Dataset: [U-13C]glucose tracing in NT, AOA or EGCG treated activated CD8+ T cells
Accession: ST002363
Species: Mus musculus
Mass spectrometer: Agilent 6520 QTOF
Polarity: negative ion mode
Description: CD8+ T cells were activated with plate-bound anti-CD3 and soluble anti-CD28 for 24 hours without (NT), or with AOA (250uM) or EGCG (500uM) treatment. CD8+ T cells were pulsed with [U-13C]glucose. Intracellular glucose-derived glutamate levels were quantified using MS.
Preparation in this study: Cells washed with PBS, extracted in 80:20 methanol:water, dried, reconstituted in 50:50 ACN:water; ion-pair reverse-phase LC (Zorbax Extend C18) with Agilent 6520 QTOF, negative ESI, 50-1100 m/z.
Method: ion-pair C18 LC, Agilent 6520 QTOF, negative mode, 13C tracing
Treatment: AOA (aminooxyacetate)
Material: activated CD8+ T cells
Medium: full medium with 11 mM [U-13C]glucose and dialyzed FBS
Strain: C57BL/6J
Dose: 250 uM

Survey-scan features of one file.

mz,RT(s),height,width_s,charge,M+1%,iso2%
1067.633,386,2.8e3,2,-,-,-
1127.611,386,2.0e3,3,-,-,-
896.694,386,2.0e3,2,-,-,-
856.714,386,1.9e3,1,-,-,-
983.993,386,1.7e3,2,-,-,-
976.668,386,1.7e3,3,-,-,-
951.333,386,1.6e3,2,-,-,-
1063.964,386,1.5e3,1,-,-,-
904.024,386,1.4e3,2,-,-,-
864.036,386,1.4e3,3,-,-,-
1016.655,386,1.4e3,2,-,-,-
1096.632,386,1.4e3,2,-,-,-
944.010,386,1.4e3,3,-,-,-
1071.295,386,1.3e3,1,-,-,-
1256.572,386,1.3e3,2,-,-,-
1103.953,386,1.3e3,2,-,-,-
1023.977,386,1.3e3,2,-,-,-
824.052,386,1.2e3,2,-,-,-
338.892,386,1.2e3,5,-,-,-
248.078,387,3.6e3,2,1,24,22
962.012,387,2.8e3,2,-,-,-
922.027,387,2.7e3,2,-,-,-
889.371,387,2.2e3,2,-,-,-
1296.555,387,2.1e3,2,-,-,-
969.342,387,2.1e3,2,-,-,-
1129.290,387,1.9e3,2,-,-,-
1089.302,387,1.9e3,2,-,-,-
287.052,387,1.9e3,2,-,-,-
1009.326,387,1.9e3,2,-,-,-
1249.244,387,1.8e3,2,-,-,-
1225.590,387,1.6e3,2,-,-,-
289.056,387,1.6e3,2,-,-,-
1169.271,387,1.6e3,2,-,-,-
290.062,387,1.5e3,2,-,-,-
1216.587,387,1.4e3,3,-,-,-
1136.611,387,1.4e3,2,-,-,-
849.376,387,1.3e3,2,-,-,-
1289.231,387,1.2e3,2,-,-,-
995.329,387,1.2e3,2,-,-,-
1285.565,387,1.2e3,2,-,-,-
1105.627,387,4.2e3,2,1,20,-
954.685,387,3.6e3,2,-,-,-
1083.644,387,3.5e3,1,1,19,-
1274.574,387,3.2e3,2,-,-,-
1074.644,387,3.2e3,2,-,-,-
907.373,387,3.0e3,2,-,-,-
1017.972,387,2.8e3,2,1,27,-
1194.602,387,2.7e3,1,-,-,-
1116.621,387,2.6e3,2,-,-,-
874.714,387,2.4e3,1,-,-,-
1002.001,387,2.3e3,2,-,-,-
1394.531,387,2.3e3,1,-,-,-
1121.959,387,2.2e3,2,-,-,-
1161.943,387,2.2e3,1,-,-,-
1081.973,387,2.2e3,2,-,-,-
929.351,387,2.2e3,2,-,-,-
1201.933,387,2.0e3,2,-,-,-
882.042,387,1.9e3,2,-,-,-
1049.310,387,1.9e3,2,-,-,-
578.808,387,1.9e3,2,-,-,-
1281.906,387,1.7e3,2,-,-,-
1354.546,387,1.7e3,2,-,-,-
1209.253,387,1.6e3,2,-,-,-
849.387,387,1.6e3,2,-,-,-
1387.202,387,1.5e3,1,-,-,-
218.932,387,1.4e3,5,-,-,-
1401.857,387,1.4e3,1,-,-,-
1139.968,387,1.4e3,1,-,-,-
1321.893,387,1.4e3,1,-,-,-
1361.884,387,1.3e3,1,-,-,-
904.700,387,1.2e3,1,-,-,-
1263.587,387,1.2e3,1,-,-,-
972.688,387,1.2e3,1,-,-,-
1023.665,387,4.0e3,1,-,-,-
987.344,387,4.0e3,1,-,-,-
947.356,387,3.7e3,1,-,-,-
994.672,387,3.4e3,2,-,-,-
1027.331,387,3.2e3,1,-,-,-
1067.317,387,3.0e3,1,-,-,-
980.017,387,2.9e3,1,-,-,-
940.030,387,2.9e3,1,-,-,-
1107.301,387,2.9e3,1,-,-,-
1012.677,387,2.9e3,1,-,-,-
1165.607,387,2.8e3,2,-,-,-
1147.287,387,2.8e3,1,-,-,-
1114.630,387,2.7e3,2,-,-,-
1041.985,387,2.6e3,2,-,-,-
1020.003,387,2.5e3,1,-,-,-
1214.596,387,2.4e3,2,-,-,-
1059.990,387,2.4e3,1,-,-,-
1176.597,387,2.2e3,3,-,-,-
1143.626,387,2.2e3,2,-,-,-
178.939,387,2.2e3,1,-,-,-
1203.602,387,2.1e3,1,-,-,-
652.800,387,2.1e3,2,-,-,-
1307.233,387,1.9e3,1,-,-,-
1227.262,387,1.9e3,1,-,-,-
1099.976,387,1.9e3,1,-,-,-
1267.244,387,1.9e3,1,-,-,-
1314.560,387,1.9e3,1,-,-,-
